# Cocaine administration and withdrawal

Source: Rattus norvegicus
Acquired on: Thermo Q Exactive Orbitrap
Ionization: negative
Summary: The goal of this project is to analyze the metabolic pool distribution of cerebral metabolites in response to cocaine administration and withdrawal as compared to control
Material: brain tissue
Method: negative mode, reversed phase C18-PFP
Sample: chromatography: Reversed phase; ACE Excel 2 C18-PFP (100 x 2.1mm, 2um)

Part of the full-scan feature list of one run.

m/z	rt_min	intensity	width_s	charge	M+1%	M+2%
439.3	2.18	4.9e4	2	1	46	10
731.2	2.18	4.8e4	2	1	52	-
549.2	2.19	6.9e4	2	1	27	-
569.9	2.19	5.9e4	2	1	42	-
643.4	2.19	3.8e4	2	1	61	-
412.1	2.19	3.3e5	2	1	37	8
272.1	2.19	9.3e4	2	1	16	-
500.4	2.19	7.5e4	2	1	38	12
568.9	2.19	6.1e4	2	-	-	-
638.3	2.19	3.8e4	2	1	41	-
434.2	2.19	3.7e4	2	-	-	-
203.1	2.20	2.8e6	2	1	20	2
407.0	2.20	9.2e5	2	1	25	4
544.1	2.20	2.3e5	2	1	33	9
427.2	2.20	8.0e4	2	1	27	-
633.3	2.20	1.2e5	2	1	39	26
429.2	2.20	7.9e4	3	1	39	-
839.2	2.20	6.0e4	2	1	42	22
518.2	2.20	4.3e4	2	-	-	-
241.2	2.21	9.7e4	2	1	10	6
222.0	2.21	7.6e4	2	1	13	-
356.1	2.25	1.8e5	2	1	22	-
249.1	2.29	2.3e5	2	1	14	2
499.0	2.29	6.0e4	2	1	26	9
176.0	2.30	8.9e4	2	1	10	-
423.2	2.30	4.0e4	2	1	22	13
194.0	2.32	7.3e5	2	1	12	2
389.0	2.32	5.4e4	2	1	27	-
122.0	2.38	4.3e4	2	-	-	-
389.2	2.39	5.1e4	2	1	24	10
444.1	2.41	5.8e4	2	1	26	-
269.1	2.42	5.9e4	2	1	16	-
260.1	2.44	4.3e4	2	-	-	-
224.0	2.46	8.1e4	2	-	-	-
231.1	2.46	8.1e4	2	1	13	-
261.1	2.46	4.9e4	2	1	13	7
202.1	2.53	9.2e4	4	1	13	-
309.1	2.59	4.5e4	2	1	20	9
414.1	2.61	3.1e5	3	1	23	6
829.0	2.61	3.8e4	3	1	56	18
